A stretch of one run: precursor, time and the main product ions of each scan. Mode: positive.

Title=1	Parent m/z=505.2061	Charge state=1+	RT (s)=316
|m/e|int|
|:-:|:-:|
|505.2045|1.00|
|350.3416|0.03|
|343.1520|0.11|
|333.8046|0.05|
|266.0521|0.03|
|184.2119|0.02|
|181.0498|0.04|
|137.0597|0.10|
|63.9809|0.02|

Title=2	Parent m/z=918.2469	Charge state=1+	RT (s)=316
|m/e|int|
|:-:|:-:|
|772.1881|0.29|
|610.1352|1.00|
|582.1404|0.11|

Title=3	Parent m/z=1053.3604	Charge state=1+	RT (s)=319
|m/e|int|
|:-:|:-:|
|1053.3564|1.00|
|828.2812|0.76|
|827.2789|0.14|
|813.2546|0.09|
|799.2755|0.07|
|695.2322|0.07|
|675.2251|0.07|
|666.2281|0.07|
|665.2233|0.05|
|205.0471|0.31|

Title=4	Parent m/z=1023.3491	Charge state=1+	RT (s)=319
|m/e|int|
|:-:|:-:|
|1023.3411|1.00|
|861.2967|0.40|
|798.2725|0.49|
|797.2754|0.09|
|637.2244|0.08|
|483.1640|0.14|
|453.1547|0.09|
|445.3480|0.07|
|439.1361|0.08|
|175.0368|0.47|

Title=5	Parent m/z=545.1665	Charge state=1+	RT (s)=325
|m/e|int|
|:-:|:-:|
|545.1627|1.00|
|511.4496|0.03|
|333.7990|0.04|
|333.7660|0.06|
|317.0849|0.20|
|200.7816|0.02|
|169.2022|0.03|
|82.9357|0.02|
|63.9309|0.02|

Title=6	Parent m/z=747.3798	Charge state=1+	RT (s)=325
|m/e|int|
|:-:|:-:|
|747.3776|1.00|
|641.2542|0.06|
|519.4589|0.06|
|501.2322|0.11|
|487.2139|0.13|
|343.9345|0.06|
|280.0897|0.05|
|147.0877|0.07|

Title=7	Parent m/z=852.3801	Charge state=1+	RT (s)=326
|m/e|int|
|:-:|:-:|
|821.6925|0.05|
|670.3481|0.05|
|513.2677|1.00|
|362.1000|0.73|
|351.2148|0.72|
|333.8648|0.06|
|333.8308|0.07|
|333.7965|0.05|

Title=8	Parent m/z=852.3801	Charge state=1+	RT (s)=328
|m/e|int|
|:-:|:-:|
|513.2681|1.00|
|362.1002|0.38|
|351.2144|0.74|

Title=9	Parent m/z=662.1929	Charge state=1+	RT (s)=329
|m/e|int|
|:-:|:-:|
|662.1859|1.00|
|634.1703|0.05|
|616.1847|0.12|
|488.1331|0.15|
|470.1258|0.04|
|460.1427|0.08|
|442.1317|0.11|
|329.6586|0.03|
|298.2199|0.03|
|98.1337|0.03|

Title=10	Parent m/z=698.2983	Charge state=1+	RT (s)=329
|m/e|int|
|:-:|:-:|
|698.2975|0.65|
|670.3195|0.06|
|653.2404|0.06|
|333.8459|0.08|
|333.8117|0.07|
|296.1045|1.00|
|295.0966|0.15|
|281.0809|0.07|
|263.0694|0.07|
|58.0660|0.18|

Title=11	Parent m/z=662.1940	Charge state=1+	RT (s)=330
|m/e|int|
|:-:|:-:|
|662.1865|1.00|
|644.1769|0.04|
|634.1833|0.06|
|616.1830|0.09|
|488.1356|0.13|
|460.1396|0.08|
|442.1281|0.12|
|333.8676|0.04|
|333.8338|0.06|
|333.8001|0.05|

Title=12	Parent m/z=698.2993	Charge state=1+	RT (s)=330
|m/e|int|
|:-:|:-:|
|698.2995|0.36|
|488.1745|0.12|
|429.1300|0.07|
|377.9176|0.06|
|296.1046|1.00|
|295.0966|0.16|
|219.1023|0.07|
|130.0854|0.06|
|129.8766|0.06|
|58.0660|0.17|

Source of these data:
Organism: Berberis aquifolium
MS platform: Orbitrap Fusion
Material: leaf
Setting: botanical garden, adult live plants
Project: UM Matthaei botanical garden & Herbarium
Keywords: Plant peptides
MassIVE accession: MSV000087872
